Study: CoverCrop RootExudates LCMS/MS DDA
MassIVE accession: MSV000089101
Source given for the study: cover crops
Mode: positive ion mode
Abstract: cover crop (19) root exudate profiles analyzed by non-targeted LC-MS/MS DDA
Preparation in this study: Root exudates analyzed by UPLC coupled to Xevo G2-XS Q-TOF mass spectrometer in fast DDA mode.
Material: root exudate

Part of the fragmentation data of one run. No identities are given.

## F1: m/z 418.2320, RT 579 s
Mass, norm. int.
73.037, 33
85.106, 30
87.043, 59
89.063, 65
116.060, 21
125.019, 22
133.084, 100
133.094, 28
149.028, 21
184.082, 21
187.063, 49
193.093, 21
193.129, 37
205.129, 20
207.146, 48
218.954, 19
223.088, 36
236.204, 20
251.137, 39
251.175, 22
262.729, 70
274.195, 31
277.141, 57
303.227, 24
315.274, 53
329.164, 24
331.132, 24
337.211, 20
361.225, 21
374.379, 20
375.028, 26
377.190, 46
385.224, 20
390.260, 43
400.188, 24
401.256, 45

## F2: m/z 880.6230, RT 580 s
Mass, norm. int.
87.052, 3
89.062, 3
131.071, 2
133.088, 22
134.084, 2
141.160, 5
177.111, 7
177.120, 2
219.120, 3
267.187, 3
273.251, 3
274.253, 3
309.192, 7
354.222, 2
361.304, 2
397.243, 4
477.107, 3
498.040, 3
498.294, 2
539.866, 2
600.438, 2
623.993, 3
699.477, 2
723.437, 2
723.458, 3
724.455, 3
728.920, 2
731.508, 3
781.871, 2
846.206, 2
863.601, 23
864.571, 4
864.624, 6
864.641, 3
873.418, 4
880.621, 100

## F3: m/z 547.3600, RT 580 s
Mass, norm. int.
117.086, 31
133.086, 100
144.074, 42
175.094, 26
177.118, 32
199.097, 37
231.084, 27
271.115, 31
283.187, 49
285.053, 68
290.059, 24
311.885, 26
319.234, 24
320.246, 31
333.198, 29
337.152, 29
348.827, 36
353.218, 28
392.161, 26
408.267, 29
408.885, 37
413.985, 68
417.205, 27
444.663, 27
451.776, 31
453.310, 42
484.346, 33
489.232, 33
502.901, 31
507.164, 26
507.180, 43
507.233, 38
512.288, 33
520.322, 36
529.185, 26
529.315, 26

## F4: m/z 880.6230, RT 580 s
Mass, norm. int.
64.979, 2
89.063, 4
117.097, 2
133.074, 4
133.086, 5
133.092, 6
175.091, 2
177.114, 10
221.141, 5
223.157, 4
229.224, 1
265.167, 9
267.199, 1
273.239, 3
309.179, 2
397.247, 5
433.178, 1
441.259, 3
485.297, 3
485.318, 2
487.038, 2
523.254, 1
529.317, 2
572.961, 1
591.361, 1
670.491, 2
706.437, 1
775.567, 2
797.544, 2
817.106, 2
863.579, 11
863.622, 2
863.995, 1
864.560, 2
864.583, 4
880.624, 100

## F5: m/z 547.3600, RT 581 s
Mass, norm. int.
71.085, 31
133.081, 30
147.117, 33
187.071, 31
220.105, 40
223.172, 42
229.051, 37
229.191, 30
234.089, 43
252.945, 36
258.113, 31
269.044, 30
297.892, 36
301.140, 60
308.091, 30
330.263, 31
341.859, 33
376.243, 34
377.172, 36
380.964, 30
410.242, 100
417.312, 31
417.983, 54
419.292, 40
437.129, 37
447.235, 31
454.772, 40
454.791, 37
459.360, 31
476.285, 42
489.326, 31
495.143, 49
506.395, 37
517.311, 61
530.308, 31
536.881, 36

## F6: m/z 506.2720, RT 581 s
Mass, norm. int.
89.061, 39
89.065, 23
102.071, 21
107.056, 25
124.077, 30
209.011, 25
239.183, 22
251.122, 29
267.150, 30
277.097, 40
281.143, 25
283.176, 22
295.159, 24
316.195, 22
317.205, 22
321.218, 26
332.266, 23
374.208, 45
396.007, 24
396.739, 57
406.208, 40
418.231, 49
419.295, 28
424.140, 41
425.107, 28
425.182, 22
425.765, 38
426.136, 28
440.256, 54
454.264, 22
462.264, 100
462.763, 24
476.295, 45
484.282, 97
484.780, 28
506.278, 23

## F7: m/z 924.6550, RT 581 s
Mass, norm. int.
89.057, 1
90.058, 1
133.080, 1
151.095, 1
161.118, 2
175.105, 1
177.111, 5
177.121, 3
221.134, 4
221.144, 2
229.225, 2
317.269, 1
397.249, 2
443.284, 2
477.278, 2
529.347, 3
542.194, 1
562.740, 1
565.699, 2
624.392, 3
626.455, 1
661.398, 1
673.300, 2
679.415, 1
681.074, 2
706.435, 2
735.397, 2
767.409, 2
789.117, 1
879.414, 2
883.150, 1
901.070, 3
907.620, 8
908.623, 3
908.655, 4
924.648, 100

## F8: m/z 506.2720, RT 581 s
Mass, norm. int.
80.042, 38
89.055, 37
89.061, 50
89.072, 91
95.094, 43
102.064, 41
117.093, 41
133.075, 30
133.085, 97
133.094, 48
134.084, 35
152.148, 22
154.998, 27
177.124, 22
189.047, 26
207.101, 35
226.048, 26
255.019, 28
259.093, 23
301.043, 22
312.123, 26
319.081, 40
397.995, 100
409.077, 24
409.122, 47
420.144, 26
424.147, 28
425.130, 24
461.166, 35
466.245, 34
466.264, 29
476.287, 29
476.311, 29
477.291, 33
484.269, 82
484.298, 32

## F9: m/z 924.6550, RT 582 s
Mass, norm. int.
89.059, 9
133.085, 16
162.120, 6
207.068, 5
217.148, 5
221.134, 5
221.144, 6
227.125, 5
265.153, 5
305.134, 5
309.210, 15
311.203, 11
397.244, 6
487.233, 14
496.896, 17
511.322, 7
612.045, 5
723.440, 8
727.368, 5
760.806, 6
766.282, 7
766.423, 7
781.000, 7
805.456, 7
818.412, 7
884.926, 5
891.354, 6
907.593, 11
907.621, 11
907.645, 10
908.633, 5
908.983, 9
909.645, 5
920.002, 11
922.340, 5
924.654, 100

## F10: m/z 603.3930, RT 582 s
Mass, norm. int.
87.048, 7
89.060, 16
91.079, 9
121.067, 37
122.073, 8
127.072, 7
133.086, 100
133.093, 29
147.082, 18
149.094, 11
165.095, 19
173.103, 6
177.127, 12
179.141, 14
221.140, 11
228.135, 9
233.079, 9
233.189, 18
233.197, 34
234.190, 10
257.228, 8
275.236, 11
277.222, 82
325.268, 9
346.676, 8
348.303, 15
356.123, 12
383.227, 7
393.059, 9
401.996, 7
413.116, 7
476.121, 23
517.078, 14
563.082, 7
585.974, 7
603.395, 16

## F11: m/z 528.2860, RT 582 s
Mass, norm. int.
80.058, 13
89.053, 9
89.065, 8
102.065, 8
117.092, 8
133.085, 100
139.031, 9
145.083, 8
177.107, 12
200.017, 10
204.134, 8
210.109, 8
223.025, 10
265.165, 9
297.100, 10
299.110, 9
314.116, 8
330.144, 9
336.013, 17
352.170, 9
364.756, 10
365.048, 10
372.051, 9
372.788, 19
381.224, 9
404.164, 8
410.070, 13
479.832, 8
484.255, 8
484.276, 8
489.215, 10
496.303, 9
498.828, 9
499.295, 10
506.280, 9
506.316, 13

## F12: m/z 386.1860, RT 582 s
Mass, norm. int.
83.087, 16
112.991, 20
118.965, 20
130.052, 16
144.957, 27
160.979, 17
170.018, 50
172.980, 25
175.115, 23
183.103, 34
186.990, 26
208.067, 30
210.070, 22
210.136, 26
212.112, 16
213.064, 16
214.075, 39
215.033, 20
227.085, 40
228.083, 27
240.115, 27
243.032, 16
245.135, 20
256.998, 19
259.129, 18
262.009, 47
267.125, 21
270.132, 39
273.083, 22
283.142, 25
284.147, 20
305.307, 18
315.085, 18
329.138, 16
330.148, 100
330.163, 33

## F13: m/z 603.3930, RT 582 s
Mass, norm. int.
89.055, 7
89.061, 27
119.049, 6
121.064, 14
131.073, 6
133.087, 100
149.139, 10
165.085, 6
165.092, 13
174.100, 6
177.113, 26
199.124, 10
209.101, 9
209.110, 10
209.125, 10
221.139, 10
233.189, 19
233.199, 10
255.164, 10
257.195, 7
265.171, 7
277.214, 70
278.224, 11
309.178, 6
349.784, 9
357.132, 6
372.152, 6
459.188, 7
484.032, 7
510.237, 8
550.334, 8
557.080, 7
558.367, 8
563.221, 10
572.345, 11
584.807, 7

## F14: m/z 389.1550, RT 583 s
Mass, norm. int.
124.093, 15
130.988, 10
149.058, 11
156.976, 22
158.974, 10
180.983, 9
188.987, 100
189.984, 65
190.985, 15
191.985, 11
197.991, 20
201.002, 15
203.009, 16
215.026, 11
217.006, 11
217.033, 16
220.993, 59
221.997, 27
228.992, 11
229.077, 9
241.002, 11
243.015, 15
244.017, 15
261.029, 10
280.973, 9
287.010, 12
299.086, 13
301.081, 21
303.068, 11
305.012, 15
305.026, 12
311.035, 10
317.090, 14
318.088, 23
334.994, 16
361.077, 10

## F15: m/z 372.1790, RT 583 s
Mass, norm. int.
140.006, 11
141.010, 22
143.008, 9
149.011, 8
163.006, 8
171.010, 7
172.010, 100
173.011, 21
181.002, 8
181.021, 8
183.038, 10
189.004, 8
193.041, 9
195.013, 8
195.021, 9
198.990, 8
200.037, 11
204.017, 43
204.029, 12
223.018, 9
226.107, 11
227.082, 9
235.141, 8
249.000, 12
249.134, 20
250.993, 14
251.116, 8
266.136, 9
269.097, 8
281.137, 8
293.096, 11
303.011, 10
321.082, 9
331.091, 8
342.199, 10
357.173, 12

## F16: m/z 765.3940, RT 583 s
Mass, norm. int.
72.084, 4
245.028, 2
258.135, 3
289.107, 100
290.105, 10
290.117, 10
303.114, 25
303.136, 4
331.114, 20
332.107, 2
383.204, 5
384.201, 3
401.105, 2
405.190, 87
406.179, 7
406.191, 20
451.718, 2
479.220, 3
479.246, 3
555.573, 2
617.220, 5
617.303, 2
631.938, 2
633.166, 2
669.313, 3
691.318, 13
692.323, 16
717.287, 3
719.955, 2
725.348, 4
725.378, 12
726.391, 4
742.394, 3
743.360, 2
748.377, 4
765.395, 13

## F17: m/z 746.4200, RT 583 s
Mass, norm. int.
136.055, 1
290.182, 2
383.203, 55
384.211, 100
385.210, 77
386.213, 34
386.236, 3
460.249, 1
530.276, 1
564.357, 2
577.352, 1
645.295, 2
711.488, 1

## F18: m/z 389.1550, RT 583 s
Mass, norm. int.
131.003, 8
136.982, 7
144.943, 7
156.979, 13
158.960, 11
158.968, 6
171.987, 12
179.982, 6
179.989, 10
184.980, 6
186.957, 7
188.987, 100
189.169, 8
189.983, 37
190.992, 6
191.021, 13
191.975, 7
196.016, 9
197.016, 9
201.010, 10
217.014, 7
220.994, 13
221.999, 6
243.013, 13
245.051, 10
263.028, 13
272.990, 11
306.024, 6
307.166, 7
317.101, 17
319.073, 6
319.093, 8
334.993, 8
336.973, 8
361.082, 17
375.132, 7

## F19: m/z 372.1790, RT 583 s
Mass, norm. int.
129.009, 10
138.019, 6
140.001, 6
140.010, 33
141.149, 8
149.005, 7
153.001, 7
172.010, 100
173.009, 27
174.007, 8
174.014, 6
180.007, 15
194.042, 5
195.016, 6
195.053, 6
196.994, 6
200.042, 12
204.018, 29
205.026, 9
222.956, 7
229.130, 6
232.051, 10
232.062, 6
235.119, 6
267.071, 15
269.123, 6
279.084, 6
283.037, 6
285.132, 6
290.999, 6
293.078, 8
293.091, 7
295.066, 7
295.098, 8
357.075, 6
369.141, 9

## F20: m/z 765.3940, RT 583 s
Mass, norm. int.
119.049, 4
133.085, 5
161.052, 3
217.044, 2
257.055, 2
284.189, 2
289.105, 100
290.101, 3
290.114, 5
303.120, 7
305.134, 5
331.115, 15
332.121, 8
363.119, 2
367.217, 2
375.973, 3
383.197, 2
383.211, 4
405.189, 88
406.191, 7
406.208, 5
479.248, 9
494.070, 3
515.183, 4
564.358, 2
617.225, 3
618.248, 2
663.342, 4
669.175, 4
678.061, 2
691.308, 5
692.313, 10
698.425, 2
714.423, 3
719.420, 2
725.362, 13

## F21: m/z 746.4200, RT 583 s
Mass, norm. int.
120.083, 2
202.889, 1
231.145, 2
328.150, 1
345.773, 1
383.205, 62
384.007, 1
384.177, 2
384.208, 79
385.210, 100
385.236, 7
386.214, 32
387.135, 4
387.147, 3
387.204, 1
387.223, 3
399.734, 1
499.122, 1
518.356, 1
522.282, 2
535.218, 1
567.310, 2
573.366, 2
625.129, 2
653.411, 3
672.331, 1
682.797, 1
694.080, 1
729.927, 1
737.727, 1

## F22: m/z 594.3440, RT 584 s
Mass, norm. int.
71.085, 6
89.060, 7
111.075, 8
124.078, 8
124.086, 7
133.088, 56
155.099, 6
164.105, 7
177.111, 14
233.061, 11
245.026, 8
327.134, 9
335.107, 6
343.154, 7
383.198, 13
383.222, 10
391.796, 8
405.178, 7
407.258, 7
450.335, 17
452.997, 7
455.265, 10
467.161, 7
484.280, 7
498.266, 6
509.205, 8
522.398, 7
533.593, 9
550.311, 7
555.167, 7
564.833, 7
571.281, 7
572.318, 33
572.332, 56
572.831, 11
594.339, 100

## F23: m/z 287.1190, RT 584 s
Mass, norm. int.
95.084, 35
99.042, 39
107.089, 41
111.005, 39
160.080, 37
161.094, 39
171.008, 35
173.128, 47
179.139, 45
189.166, 78
196.097, 100
196.136, 88
269.200, 39

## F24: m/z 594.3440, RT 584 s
Mass, norm. int.
57.071, 51
133.084, 100
133.091, 40
144.042, 18
155.092, 18
168.106, 18
175.104, 33
177.119, 52
184.072, 24
213.000, 18
235.131, 18
265.116, 18
301.129, 17
318.160, 54
371.245, 21
382.174, 30
383.198, 40
383.213, 25
403.035, 29
409.805, 38
447.055, 17
457.300, 27
479.090, 17
528.311, 18
531.065, 24
537.381, 21
538.825, 32
550.307, 17
553.181, 17
553.270, 18
565.354, 37
572.328, 24
577.309, 25

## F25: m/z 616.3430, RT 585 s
Mass, norm. int.
80.055, 55
89.064, 51
124.081, 29
131.073, 38
141.164, 22
186.128, 31
199.125, 28
221.140, 22
235.293, 22
240.040, 26
240.165, 21
349.173, 37
351.219, 100
365.140, 28
379.982, 26
380.740, 32
386.138, 52
391.087, 29
391.282, 21
393.150, 27
449.254, 24
473.948, 33
489.312, 21
513.376, 30
529.373, 36
572.329, 29
580.332, 28
581.273, 23
594.339, 79
594.847, 46
599.372, 26

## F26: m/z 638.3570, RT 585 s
Mass, norm. int.
85.104, 32
102.064, 17
131.081, 15
133.085, 14
133.095, 48
142.166, 11
177.118, 16
199.128, 11
221.130, 11
226.055, 15
243.160, 15
326.115, 20
331.186, 12
366.432, 11
373.099, 13
384.217, 12
405.378, 14
408.700, 14
429.196, 19
433.307, 20
469.317, 13
471.176, 12
506.294, 30
535.249, 11
537.385, 15
565.245, 16
566.164, 13
585.275, 12
594.325, 13
598.059, 11
608.873, 31
616.360, 100
616.848, 28
619.187, 13

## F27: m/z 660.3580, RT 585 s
Mass, norm. int.
89.062, 10
124.080, 2
133.087, 6
155.102, 7
168.115, 5
221.134, 2
251.128, 2
265.109, 5
306.936, 3
369.204, 3
377.247, 3
383.175, 3
383.206, 100
395.228, 2
417.736, 2
421.981, 3
483.337, 2
485.493, 4
505.244, 2
541.118, 3
550.817, 3
557.293, 2
576.239, 2
585.242, 2
591.790, 2
592.875, 2
605.362, 3
607.912, 3
616.199, 3
630.393, 3
630.888, 9
637.751, 3
638.378, 12
638.864, 18
638.885, 4
649.491, 2

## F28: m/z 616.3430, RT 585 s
Mass, norm. int.
80.049, 12
85.104, 21
89.058, 11
103.076, 13
110.102, 12
133.085, 27
151.037, 13
177.113, 64
220.129, 12
221.143, 19
267.191, 21
305.102, 15
322.195, 13
351.208, 16
354.137, 12
367.248, 37
388.299, 12
448.167, 12
456.282, 12
456.900, 13
462.254, 12
474.223, 12
495.004, 26
496.110, 12
528.304, 17
537.341, 15
573.421, 11
583.296, 18
586.360, 26
588.285, 33
594.330, 11
594.371, 30
594.818, 19
594.839, 84
600.277, 12
616.336, 100

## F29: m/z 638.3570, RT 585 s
Mass, norm. int.
85.105, 12
87.048, 23
124.083, 63
133.083, 34
133.094, 15
155.100, 21
170.083, 12
177.122, 70
199.122, 13
220.125, 17
221.129, 11
221.142, 41
224.089, 15
247.154, 15
261.006, 15
267.157, 17
278.100, 24
309.192, 16
327.131, 11
328.108, 15
360.908, 16
373.192, 13
407.212, 12
415.075, 13
463.238, 16
485.130, 11
509.153, 28
520.320, 12
523.264, 15
565.266, 16
595.251, 15
609.405, 20
616.360, 100
616.863, 53
621.376, 20
627.337, 13

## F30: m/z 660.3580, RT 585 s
Mass, norm. int.
89.064, 6
106.068, 6
133.089, 13
135.080, 12
175.031, 6
177.093, 5
177.116, 5
221.134, 6
241.087, 8
291.080, 5
293.108, 6
307.111, 11
351.897, 6
381.737, 5
383.207, 100
405.771, 5
430.716, 6
441.147, 5
447.304, 7
458.255, 5
504.316, 6
528.821, 6
541.116, 6
548.389, 5
572.647, 6
600.348, 6
612.342, 6
613.643, 6
620.224, 6
620.270, 7
630.372, 6
631.396, 17
638.384, 16
638.858, 15
643.468, 12
649.609, 6

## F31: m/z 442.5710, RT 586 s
Mass, norm. int.
89.058, 53
109.099, 31
119.077, 54
129.078, 32
134.075, 32
141.004, 35
157.095, 35
181.066, 40
187.144, 35
188.067, 28
203.147, 35
217.120, 31
231.083, 26
245.101, 37
313.038, 38
327.147, 29
350.303, 26
355.217, 26
370.138, 28
379.116, 37
380.209, 31
400.379, 31
401.160, 35
402.181, 53
402.209, 26
402.288, 74
406.319, 35
424.026, 100
425.209, 81

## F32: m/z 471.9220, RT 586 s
Mass, norm. int.
59.051, 41
89.065, 29
109.031, 33
131.087, 27
139.127, 27
235.130, 63
241.096, 37
246.157, 34
252.992, 31
319.202, 41
326.964, 27
327.008, 59
329.160, 43
335.211, 34
338.127, 33
343.810, 31
349.165, 51
349.179, 27
354.364, 27
361.263, 93
371.165, 33
386.214, 100
390.181, 54
423.256, 71
428.274, 29
430.223, 34
455.318, 36

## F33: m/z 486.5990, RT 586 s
Mass, norm. int.
71.086, 24
121.072, 39
137.099, 40
207.145, 22
219.062, 32
243.137, 25
251.168, 43
266.096, 38
300.836, 30
359.071, 29
361.224, 41
365.134, 41
378.154, 24
401.102, 22
446.226, 100
447.266, 26
465.258, 30
469.292, 23

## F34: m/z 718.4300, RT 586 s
Mass, norm. int.
133.084, 1
197.067, 1
223.100, 1
284.126, 1
304.906, 1
325.714, 1
375.095, 1
387.152, 1
389.249, 1
408.398, 1
417.261, 1
470.472, 1
487.258, 1
491.475, 1
509.130, 1
513.806, 1
516.168, 1
556.390, 1
571.248, 1
596.400, 1
616.906, 1
627.011, 1
635.433, 1
660.894, 1
675.918, 1
696.933, 1
714.654, 1
714.940, 1
718.438, 100

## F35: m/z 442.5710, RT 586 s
Mass, norm. int.
63.023, 38
81.070, 33
87.041, 45
109.079, 45
132.985, 33
134.094, 52
135.075, 34
144.084, 33
169.053, 33
189.042, 43
200.117, 60
211.142, 69
272.199, 38
275.093, 34
275.111, 100
281.965, 36
294.073, 91
304.144, 50
314.219, 40
321.118, 41
351.219, 36
358.210, 72
362.212, 31
365.163, 90
385.194, 41
389.212, 43
401.171, 36
401.191, 40
401.237, 38
402.189, 43
403.237, 36
413.234, 34
420.235, 78
420.732, 36

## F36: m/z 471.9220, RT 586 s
Mass, norm. int.
98.063, 24
121.103, 24
161.048, 30
189.052, 29
193.131, 23
267.110, 26
309.192, 26
318.181, 23
349.166, 23
349.176, 44
370.109, 27
387.152, 23
390.189, 100
390.984, 49
391.349, 30
391.826, 23
409.208, 23
418.099, 26
431.249, 69
432.255, 29
448.188, 38
452.272, 35
455.270, 41

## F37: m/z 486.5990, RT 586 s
Mass, norm. int.
115.053, 21
200.104, 43
207.100, 21
208.100, 29
209.213, 38
217.166, 21
252.165, 24
261.107, 32
292.215, 24
302.049, 27
332.196, 96
361.137, 21
365.150, 100
368.160, 23
374.282, 28
385.354, 23
387.128, 23
387.840, 57
402.346, 24
406.164, 23
427.250, 26
447.301, 24
456.766, 24
457.748, 24
469.345, 68
484.205, 36

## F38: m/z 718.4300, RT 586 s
Mass, norm. int.
177.113, 80
177.127, 84
203.106, 42
265.162, 45
353.226, 49
364.159, 55
387.213, 47
477.259, 65
495.536, 45
518.928, 78
530.648, 45
594.797, 40
598.734, 42
601.291, 38
604.367, 65
613.332, 38
621.473, 38
629.172, 51
636.968, 40
645.493, 100
646.332, 38
671.859, 45
673.244, 53
675.408, 44
678.428, 45
701.851, 38

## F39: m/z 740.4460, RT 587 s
Mass, norm. int.
123.078, 1
133.079, 1
133.087, 2
223.169, 1
281.069, 1
291.167, 1
309.232, 1
384.218, 1
394.158, 1
400.176, 1
445.292, 1
459.270, 1
460.175, 1
475.166, 1
486.745, 1
486.779, 1
493.115, 1
506.619, 2
525.556, 2
540.950, 2
541.149, 1
577.958, 1
618.457, 1
633.461, 2
661.503, 1
699.429, 5
700.407, 1
712.546, 1
723.234, 1
727.458, 1
740.453, 100

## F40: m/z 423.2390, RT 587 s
Mass, norm. int.
89.063, 4
106.071, 3
117.091, 4
125.049, 5
128.067, 4
133.089, 8
147.118, 7
163.003, 3
180.068, 3
181.086, 7
184.073, 5
209.108, 4
215.070, 6
223.095, 4
233.202, 4
239.151, 4
254.133, 3
257.066, 3
261.145, 4
265.148, 4
279.142, 4
281.137, 4
281.147, 4
282.170, 4
300.827, 3
311.167, 6
321.242, 4
327.138, 12
327.157, 3
335.224, 4
337.214, 15
383.161, 5
383.207, 100
383.265, 3
405.254, 4
